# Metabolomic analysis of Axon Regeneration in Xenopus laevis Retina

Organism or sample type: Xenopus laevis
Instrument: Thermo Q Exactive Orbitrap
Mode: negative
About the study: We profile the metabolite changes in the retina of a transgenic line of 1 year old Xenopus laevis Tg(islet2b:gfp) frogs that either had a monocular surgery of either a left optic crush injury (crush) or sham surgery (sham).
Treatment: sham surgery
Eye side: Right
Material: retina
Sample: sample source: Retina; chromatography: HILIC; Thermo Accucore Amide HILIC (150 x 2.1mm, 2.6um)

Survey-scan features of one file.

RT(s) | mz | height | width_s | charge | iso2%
148 | 176.8167 | 3.7e4 | 4 | - | -
148 | 345.1837 | 3.6e4 | 5 | 1 | -
148 | 128.9586 | 2.9e4 | 4 | - | -
148 | 156.0559 | 2.9e4 | 5 | - | -
148 | 191.8546 | 2.9e4 | 4 | - | -
148 | 182.8962 | 2.9e4 | 4 | - | -
148 | 166.8325 | 2.5e4 | 4 | - | -
148 | 186.0015 | 2.4e4 | 4 | - | -
148 | 180.9725 | 2.4e4 | 4 | - | -
148 | 260.1407 | 2.3e4 | 6 | - | -
148 | 255.8223 | 2.0e4 | 5 | - | -
148 | 257.8194 | 2.0e4 | 4 | - | -
148 | 226.8015 | 2.0e4 | 4 | - | -
148 | 214.8797 | 1.9e4 | 4 | - | -
148 | 232.1090 | 1.9e4 | 5 | - | -
148 | 246.1249 | 1.7e4 | 6 | - | -
148 | 179.9022 | 1.7e4 | 4 | - | -
148 | 209.8335 | 1.6e4 | 5 | - | -
148 | 231.9316 | 1.6e4 | 4 | - | -
148 | 185.8652 | 1.5e4 | 4 | - | -
148 | 126.8800 | 1.5e4 | 5 | - | -
148 | 188.9327 | 1.4e4 | 5 | - | -
148 | 248.9605 | 1.4e4 | 4 | - | -
148 | 258.9162 | 1.3e4 | 3 | - | -
148 | 314.1127 | 1.3e4 | 5 | - | -
148 | 248.8872 | 1.1e4 | 5 | - | -
148 | 129.9749 | 1.1e4 | 4 | - | -
148 | 298.0966 | 1.0e4 | 5 | - | -
148 | 159.8780 | 1.0e4 | 5 | - | -
148 | 128.8772 | 1.0e4 | 6 | - | -
148 | 321.1031 | 9.8e3 | 4 | - | -
148 | 277.1308 | 8.8e3 | 6 | - | -
148 | 169.8734 | 8.8e3 | 5 | - | -
148 | 249.0995 | 8.7e3 | 6 | - | -
148 | 207.9182 | 8.6e3 | 5 | - | -
148 | 433.2363 | 8.5e3 | 5 | - | -
148 | 230.7663 | 8.5e3 | 6 | - | -
148 | 174.8642 | 8.5e3 | 6 | - | -
148 | 264.1356 | 8.2e3 | 5 | - | -
148 | 284.0810 | 6.1e3 | 6 | - | -
148 | 318.0874 | 6.1e3 | 6 | - | -
148 | 238.8582 | 5.9e3 | 3 | - | -
149 | 189.8577 | 7.6e4 | 3 | - | -
149 | 193.8151 | 6.7e4 | 9 | - | -
149 | 178.9766 | 3.0e4 | 6 | - | -
149 | 441.6816 | 1.1e4 | 7 | - | -
149 | 443.6788 | 6.6e3 | 6 | - | -
150 | 160.8418 | 1.0e5 | 3 | - | -
150 | 194.9881 | 3.2e4 | 7 | - | -
150 | 218.8169 | 1.4e4 | 10 | - | -
150 | 220.8140 | 1.3e4 | 12 | - | -
151 | 158.8700 | 1.1e4 | 16 | - | -
154 | 190.9281 | 1.0e5 | 4 | - | -
154 | 172.0832 | 3.4e4 | 8 | - | -
154 | 180.9726 | 1.6e4 | 4 | - | -
158 | 125.8982 | 1.0e5 | 4 | 1 | 47
158 | 345.1839 | 9.4e4 | 6 | 1 | -
158 | 178.8151 | 9.3e4 | 4 | - | -
158 | 176.8169 | 8.3e4 | 3 | - | -
158 | 135.9702 | 8.0e4 | 4 | - | -
158 | 164.0042 | 7.4e4 | 5 | - | -
158 | 172.0913 | 7.1e4 | 9 | 1 | 25
158 | 312.7318 | 5.8e4 | 7 | - | -
158 | 246.8053 | 5.4e4 | 5 | - | -
158 | 214.8799 | 5.2e4 | 3 | - | -
158 | 172.0907 | 5.1e4 | 4 | 1 | 34
158 | 309.9589 | 4.9e4 | 5 | - | -
158 | 172.0926 | 4.6e4 | 6 | - | -
158 | 314.7295 | 4.4e4 | 5 | - | -
158 | 105.9594 | 4.3e4 | 6 | - | -
158 | 138.0048 | 3.5e4 | 6 | - | -
158 | 230.7665 | 3.2e4 | 3 | - | -
158 | 310.7338 | 3.0e4 | 9 | - | -
158 | 300.0972 | 2.8e4 | 6 | 1 | -
158 | 145.9410 | 2.5e4 | 3 | - | -
158 | 144.8928 | 2.4e4 | 6 | - | -
158 | 180.8780 | 2.4e4 | 8 | - | -
158 | 118.0136 | 2.3e4 | 9 | - | -
158 | 321.1034 | 2.2e4 | 5 | - | -
158 | 207.9185 | 2.0e4 | 3 | - | -
158 | 172.1475 | 1.9e4 | 3 | - | -
158 | 267.7485 | 1.8e4 | 4 | - | -
158 | 316.7271 | 1.7e4 | 8 | - | -
158 | 146.9076 | 1.7e4 | 6 | - | -
158 | 248.8025 | 1.7e4 | 7 | - | -
158 | 141.8673 | 1.7e4 | 6 | - | -
158 | 263.1154 | 1.6e4 | 6 | - | -
158 | 212.8346 | 1.5e4 | 10 | - | -
158 | 172.0267 | 1.4e4 | 4 | - | -
158 | 214.8330 | 1.4e4 | 6 | - | -
158 | 172.0953 | 1.3e4 | 4 | - | -
158 | 172.0768 | 1.2e4 | 10 | - | -
158 | 172.0639 | 1.2e4 | 6 | - | -
158 | 269.7466 | 1.1e4 | 6 | - | -
158 | 419.2211 | 1.1e4 | 6 | - | -
158 | 172.0656 | 1.1e4 | 4 | - | -
158 | 100.9037 | 1.0e4 | 12 | - | -
158 | 245.9476 | 1.0e4 | 3 | - | -
158 | 265.7505 | 1.0e4 | 4 | - | -
158 | 231.8294 | 9.6e3 | 5 | - | -
158 | 269.9871 | 9.6e3 | 6 | - | -
158 | 148.9058 | 9.2e3 | 6 | - | -
158 | 249.9422 | 8.3e3 | 3 | - | -
158 | 233.8274 | 7.7e3 | 28 | - | -
158 | 138.0188 | 7.2e3 | 9 | - | -
158 | 288.0881 | 6.5e3 | 4 | - | -
158 | 384.9361 | 6.3e3 | 4 | - | -
158 | 247.1283 | 5.9e3 | 5 | - | -
159 | 381.1608 | 1.0e5 | 5 | 1 | 30
159 | 189.9313 | 1.0e5 | 3 | - | -
159 | 128.9587 | 1.0e5 | 4 | - | -
159 | 207.8366 | 9.7e4 | 4 | - | -
159 | 148.0066 | 9.5e4 | 4 | - | -
159 | 205.8395 | 9.5e4 | 5 | - | -
159 | 142.8958 | 8.3e4 | 5 | - | -
159 | 172.8674 | 8.0e4 | 5 | - | -
159 | 158.8461 | 7.9e4 | 4 | - | -
159 | 180.9727 | 7.5e4 | 4 | - | -
159 | 186.0016 | 7.2e4 | 4 | - | -
159 | 191.8548 | 4.6e4 | 4 | - | -
159 | 166.8326 | 4.4e4 | 4 | - | -
159 | 235.9263 | 4.3e4 | 5 | - | -
159 | 244.8070 | 4.1e4 | 6 | - | -
159 | 248.9608 | 4.0e4 | 5 | - | -
159 | 179.9024 | 3.9e4 | 3 | - | -
159 | 129.9750 | 3.9e4 | 6 | - | -
159 | 126.8801 | 3.8e4 | 4 | - | -
159 | 144.8941 | 3.7e4 | 4 | - | -
159 | 328.1285 | 3.4e4 | 4 | 1 | -
159 | 188.9328 | 3.4e4 | 3 | - | -
159 | 231.9318 | 3.3e4 | 6 | - | -
159 | 258.9164 | 3.2e4 | 6 | - | -
159 | 255.8223 | 3.0e4 | 12 | - | -
159 | 185.8654 | 3.0e4 | 4 | - | -
159 | 257.8196 | 2.8e4 | 4 | - | -
159 | 209.8336 | 2.6e4 | 5 | - | -
159 | 232.7641 | 2.6e4 | 4 | - | -
159 | 128.8773 | 2.2e4 | 3 | - | -
159 | 153.9914 | 2.1e4 | 6 | - | -
159 | 277.1311 | 1.9e4 | 5 | - | -
159 | 197.8896 | 1.9e4 | 4 | - | -
159 | 216.8770 | 1.7e4 | 3 | - | -
159 | 248.8875 | 1.6e4 | 7 | - | -
159 | 316.9484 | 1.5e4 | 3 | - | -
159 | 161.8752 | 1.5e4 | 3 | - | -
159 | 152.9248 | 1.3e4 | 5 | - | -
159 | 264.9350 | 1.2e4 | 3 | - | -
159 | 181.8995 | 1.2e4 | 4 | - | -
159 | 236.0810 | 1.1e4 | 6 | - | -
159 | 108.9346 | 8.9e3 | 6 | - | -
159 | 257.0469 | 7.7e3 | 6 | - | -
159 | 255.7707 | 7.7e3 | 4 | - | -
159 | 131.0353 | 7.0e3 | 7 | - | -
159 | 135.0749 | 6.7e3 | 16 | - | -
159 | 308.1718 | 6.0e3 | 6 | - | -
160 | 162.9816 | 1.1e5 | 12 | - | -
160 | 193.8152 | 9.0e4 | 6 | - | -
160 | 107.9927 | 3.8e4 | 6 | - | -
160 | 197.8027 | 1.0e4 | 5 | - | -
161 | 82.9707 | 9.5e4 | 23 | - | -
161 | 144.9909 | 6.4e4 | 70 | - | -
161 | 68.9944 | 6.2e4 | 15 | - | -
161 | 198.8080 | 4.7e4 | 8 | - | -
161 | 194.9881 | 4.5e4 | 8 | - | -
161 | 178.8798 | 4.0e4 | 8 | - | -
161 | 789.5385 | 3.0e4 | 9 | - | -
161 | 87.7264 | 2.7e4 | 5 | - | -
161 | 259.0012 | 1.6e4 | 22 | - | -
161 | 87.7282 | 1.4e4 | 7 | - | -
161 | 789.5251 | 1.4e4 | 12 | - | -
161 | 87.7254 | 1.4e4 | 7 | - | -
161 | 160.8383 | 1.3e4 | 7 | - | -
161 | 87.7244 | 1.1e4 | 8 | - | -
162 | 789.5625 | 7.2e3 | 8 | - | -
164 | 172.0839 | 7.0e4 | 17 | - | -
164 | 159.8686 | 6.8e4 | 5 | - | -
164 | 232.1089 | 4.5e4 | 5 | 1 | -
164 | 439.6845 | 4.0e4 | 5 | - | -
164 | 441.6814 | 3.6e4 | 6 | - | -
164 | 257.8193 | 3.2e4 | 5 | - | -
164 | 443.6786 | 2.6e4 | 5 | - | -
164 | 231.0710 | 2.3e4 | 15 | - | -
164 | 437.6875 | 1.8e4 | 7 | - | -
164 | 287.1516 | 1.5e4 | 4 | - | -
164 | 197.8124 | 1.3e4 | 14 | - | -
164 | 88.0028 | 6.3e3 | 8 | - | -
164 | 445.6758 | 6.3e3 | 6 | - | -
165 | 193.8151 | 9.8e4 | 8 | - | -
166 | 84.9499 | 1.1e5 | 23 | - | -
166 | 139.0010 | 6.1e4 | 15 | - | -
166 | 107.9927 | 4.7e4 | 14 | - | -
166 | 248.9605 | 2.3e4 | 5 | - | -
166 | 105.0182 | 2.2e4 | 4 | - | -
166 | 258.9849 | 2.1e4 | 22 | - | -
166 | 316.9481 | 1.7e4 | 5 | - | -
166 | 132.8693 | 1.5e4 | 5 | - | -
166 | 197.8023 | 1.1e4 | 7 | - | -
167 | 136.8612 | 1.2e5 | 8 | - | -
167 | 162.9816 | 1.1e5 | 8 | - | -
167 | 312.9732 | 1.9e4 | 10 | - | -
167 | 179.8617 | 1.4e4 | 21 | - | -
167 | 91.8757 | 8.0e3 | 12 | - | -
167 | 171.8310 | 6.7e3 | 12 | - | -
167 | 223.0834 | 5.8e3 | 7 | - | -
170 | 189.8575 | 1.1e5 | 8 | - | -
170 | 173.0844 | 1.1e5 | 21 | - | -
170 | 138.8592 | 8.7e4 | 10 | - | -
170 | 172.0914 | 5.3e4 | 6 | - | -
170 | 167.8359 | 2.2e4 | 14 | - | -
170 | 172.0925 | 2.1e4 | 6 | - | -
170 | 339.2001 | 1.2e4 | 4 | - | -
170 | 87.7286 | 1.1e4 | 4 | - | -
170 | 595.3260 | 9.4e3 | 32 | - | -
170 | 297.1533 | 8.2e3 | 15 | - | -
171 | 512.2956 | 6.8e3 | 30 | - | -
172 | 160.8671 | 6.9e3 | 12 | - | -
173 | 226.9782 | 7.6e3 | 35 | - | -
174 | 68.9944 | 6.3e4 | 13 | - | -
174 | 180.9725 | 4.8e4 | 4 | - | -
174 | 142.8957 | 3.6e4 | 7 | - | -
174 | 136.9089 | 1.4e4 | 6 | - | -
174 | 134.8601 | 1.2e4 | 10 | - | -
174 | 157.8623 | 1.2e4 | 6 | - | -
175 | 180.8780 | 1.4e4 | 7 | - | -
175 | 160.8684 | 7.6e3 | 10 | - | -
175 | 789.5114 | 7.5e3 | 5 | - | -
175 | 224.9826 | 7.0e3 | 38 | - | -
175 | 91.8758 | 6.2e3 | 10 | - | -
178 | 158.8700 | 1.4e4 | 14 | - | -
181 | 107.9928 | 3.7e4 | 7 | - | -
181 | 105.0183 | 3.3e4 | 5 | - | -
181 | 88.0028 | 9.2e3 | 10 | - | -
182 | 209.0678 | 1.1e5 | 13 | - | -
182 | 139.0011 | 7.1e4 | 8 | - | -
182 | 105.9593 | 3.4e4 | 15 | - | -
182 | 102.9558 | 2.8e4 | 5 | - | -
182 | 132.8637 | 2.1e4 | 5 | - | -
182 | 312.7317 | 2.0e4 | 5 | - | -
182 | 265.1482 | 1.8e4 | 34 | - | -
182 | 104.9528 | 1.2e4 | 16 | - | -
182 | 172.1099 | 1.2e4 | 12 | - | -
182 | 107.9848 | 1.2e4 | 8 | - | -
182 | 171.8705 | 9.4e3 | 6 | - | -
182 | 267.7485 | 9.0e3 | 6 | - | -
182 | 273.8276 | 8.1e3 | 8 | - | -
182 | 275.8246 | 8.0e3 | 17 | - | -
182 | 75.0076 | 6.3e3 | 7 | - | -
182 | 302.1515 | 6.3e3 | 7 | - | -
183 | 132.8637 | 8.3e3 | 5 | - | -
183 | 181.8603 | 6.8e3 | 9 | - | -
184 | 132.8710 | 6.5e3 | 7 | - | -
185 | 172.0913 | 7.9e4 | 8 | - | -
185 | 197.8124 | 2.2e4 | 12 | - | -
185 | 172.0268 | 1.3e4 | 6 | - | -
185 | 160.8383 | 1.0e4 | 13 | - | -
185 | 179.8410 | 8.0e3 | 8 | - | -
185 | 126.9041 | 7.7e3 | 17 | - | -
185 | 789.4854 | 6.2e3 | 15 | - | -
186 | 123.9011 | 9.7e4 | 8 | - | -
186 | 172.0843 | 9.5e4 | 5 | - | -
186 | 198.8081 | 9.4e4 | 8 | - | -
186 | 158.8460 | 8.0e4 | 5 | - | -
186 | 255.8224 | 5.6e4 | 5 | - | -
186 | 156.0560 | 5.4e4 | 8 | 1 | -
186 | 257.8195 | 4.7e4 | 5 | - | -
186 | 300.0973 | 2.7e4 | 9 | 1 | -
186 | 172.0640 | 2.1e4 | 13 | - | -
186 | 259.8167 | 2.0e4 | 16 | - | -
186 | 287.0785 | 1.9e4 | 7 | - | -
186 | 445.6761 | 1.8e4 | 6 | - | -
186 | 208.8266 | 1.6e4 | 13 | - | -
186 | 135.0191 | 1.5e4 | 17 | - | -
186 | 172.0631 | 1.4e4 | 6 | - | -
186 | 195.8158 | 1.3e4 | 14 | - | -
186 | 471.7102 | 1.1e4 | 6 | - | -
186 | 202.8023 | 1.1e4 | 5 | - | -
186 | 379.1089 | 9.5e3 | 14 | - | -
186 | 117.0197 | 8.3e3 | 17 | - | -
186 | 131.0353 | 8.2e3 | 9 | - | -
186 | 789.4975 | 7.2e3 | 8 | - | -
187 | 82.9707 | 1.2e5 | 10 | - | -
187 | 439.6848 | 7.9e4 | 5 | - | -
187 | 93.0068 | 7.7e4 | 4 | - | -
187 | 128.9587 | 7.2e4 | 5 | - | -
187 | 441.6819 | 7.2e4 | 5 | - | -
187 | 345.1839 | 7.0e4 | 10 | - | -
187 | 172.0838 | 6.7e4 | 12 | - | -
187 | 139.0010 | 6.2e4 | 6 | - | -
187 | 68.9945 | 5.4e4 | 4 | - | -
187 | 107.9928 | 5.3e4 | 6 | - | -
187 | 91.0026 | 4.9e4 | 4 | - | -
187 | 232.1092 | 4.9e4 | 10 | - | -
187 | 153.9914 | 4.5e4 | 20 | - | -
187 | 418.0815 | 4.1e4 | 12 | - | -
187 | 443.6790 | 3.9e4 | 5 | - | -
187 | 437.6879 | 3.4e4 | 5 | - | -
187 | 594.3228 | 3.1e4 | 15 | - | -
187 | 110.9990 | 2.9e4 | 17 | - | -
187 | 219.8554 | 2.3e4 | 9 | - | -
187 | 231.0711 | 2.0e4 | 12 | - | -
187 | 469.7132 | 1.7e4 | 12 | - | -
187 | 318.0877 | 1.5e4 | 17 | - | -
187 | 387.0786 | 1.5e4 | 13 | - | -
187 | 438.2437 | 1.4e4 | 26 | - | -
187 | 467.7161 | 1.3e4 | 5 | - | -
187 | 199.7996 | 1.2e4 | 9 | - | -
187 | 203.8441 | 1.0e4 | 12 | - | -
187 | 210.0712 | 8.4e3 | 17 | - | -
187 | 258.0539 | 8.1e3 | 8 | - | -
187 | 252.0145 | 7.7e3 | 10 | - | -
187 | 245.7929 | 6.6e3 | 9 | - | -
187 | 413.6505 | 6.3e3 | 7 | - | -
188 | 180.9726 | 6.4e4 | 10 | - | -
188 | 137.0082 | 2.8e4 | 4 | - | -
188 | 423.2077 | 1.8e4 | 7 | - | -
188 | 498.2804 | 1.4e4 | 17 | - | -
188 | 433.2365 | 1.4e4 | 23 | - | -
188 | 87.7238 | 1.2e4 | 7 | - | -
188 | 224.0773 | 1.2e4 | 18 | - | -
188 | 288.0878 | 1.2e4 | 14 | - | -
188 | 100.9039 | 1.1e4 | 19 | - | -
188 | 87.7245 | 7.0e3 | 15 | - | -
188 | 87.7228 | 6.6e3 | 10 | - | -
188 | 326.1880 | 6.3e3 | 15 | - | -
190 | 316.9484 | 2.4e4 | 18 | - | -
191 | 68.9945 | 6.5e4 | 4 | - | -
191 | 262.9763 | 2.7e4 | 9 | - | -
191 | 180.9888 | 1.5e4 | 5 | - | -
191 | 131.9893 | 1.3e4 | 19 | - | -
191 | 209.0039 | 8.4e3 | 35 | - | -
191 | 233.8278 | 6.4e3 | 5 | - | -
192 | 386.0752 | 1.2e5 | 3 | - | -
192 | 135.9702 | 1.1e5 | 4 | - | -
192 | 214.8798 | 1.1e5 | 4 | - | -
192 | 142.8958 | 9.7e4 | 7 | - | -
192 | 191.8548 | 9.6e4 | 6 | - | -
192 | 232.1092 | 9.2e4 | 4 | 1 | -
192 | 186.0016 | 8.7e4 | 6 | - | -
192 | 336.0782 | 8.5e4 | 4 | 1 | -
192 | 309.9589 | 8.2e4 | 6 | - | -
192 | 166.8326 | 8.0e4 | 4 | - | -
192 | 246.1251 | 7.4e4 | 4 | - | -
192 | 248.9607 | 7.1e4 | 12 | - | -
192 | 260.1409 | 7.0e4 | 4 | 1 | -
192 | 144.9909 | 6.9e4 | 28 | - | -
192 | 328.1284 | 6.8e4 | 4 | 1 | -
192 | 298.0968 | 6.5e4 | 3 | - | -
192 | 164.0042 | 6.5e4 | 4 | - | -
192 | 206.0126 | 6.2e4 | 4 | - | -
192 | 228.9941 | 5.9e4 | 4 | - | -
192 | 300.0972 | 5.8e4 | 4 | - | -
192 | 168.9887 | 5.6e4 | 5 | - | -
192 | 209.8335 | 5.4e4 | 4 | - | -
192 | 270.0656 | 5.4e4 | 4 | - | -
192 | 105.9594 | 5.4e4 | 3 | - | -
192 | 194.9882 | 5.3e4 | 28 | - | -
192 | 235.9262 | 5.2e4 | 7 | - | -
192 | 222.0802 | 5.2e4 | 4 | - | -
192 | 105.0182 | 5.1e4 | 4 | - | -
192 | 250.1119 | 5.0e4 | 4 | - | -
192 | 314.1127 | 5.0e4 | 4 | - | -
192 | 203.7988 | 5.0e4 | 3 | - | -
192 | 178.8799 | 5.0e4 | 7 | - | -
192 | 284.0814 | 4.9e4 | 6 | - | -
192 | 185.8654 | 4.9e4 | 6 | - | -
192 | 344.9793 | 4.7e4 | 91 | - | -
192 | 392.1931 | 4.6e4 | 5 | - | -
192 | 220.8142 | 4.5e4 | 3 | - | -
192 | 129.9749 | 4.4e4 | 13 | - | -
192 | 236.0960 | 4.3e4 | 4 | - | -
192 | 179.9023 | 4.3e4 | 6 | - | -
192 | 118.0036 | 4.3e4 | 5 | - | -
192 | 221.8523 | 4.2e4 | 5 | - | -
192 | 321.1034 | 4.0e4 | 6 | - | -
192 | 224.8269 | 4.0e4 | 8 | - | -
192 | 241.7578 | 4.0e4 | 4 | - | -
192 | 159.8781 | 3.8e4 | 8 | - | -
192 | 126.9349 | 3.7e4 | 15 | - | -
192 | 226.8015 | 3.6e4 | 3 | - | -
192 | 141.8673 | 3.6e4 | 5 | - | -
192 | 352.0731 | 3.6e4 | 7 | - | -
192 | 157.8624 | 3.5e4 | 8 | - | -
192 | 162.9022 | 3.4e4 | 5 | - | -
192 | 258.9164 | 3.3e4 | 6 | - | -
192 | 218.8171 | 3.3e4 | 6 | - | -
192 | 293.0899 | 3.2e4 | 8 | - | -
192 | 325.1845 | 3.1e4 | 4 | - | -
192 | 298.9433 | 3.1e4 | 18 | - | -
192 | 219.0908 | 3.1e4 | 13 | - | -
192 | 219.8552 | 3.0e4 | 6 | - | -
192 | 222.8299 | 3.0e4 | 7 | - | -
192 | 294.9825 | 3.0e4 | 38 | - | -
192 | 138.0048 | 3.0e4 | 7 | - | -
192 | 236.0808 | 2.9e4 | 4 | - | -
192 | 249.0997 | 2.9e4 | 6 | - | -
192 | 243.7555 | 2.9e4 | 5 | - | -
192 | 180.8781 | 2.8e4 | 4 | - | -
192 | 182.9881 | 2.8e4 | 4 | - | -
192 | 239.7606 | 2.7e4 | 5 | - | -
192 | 277.1311 | 2.6e4 | 6 | - | -
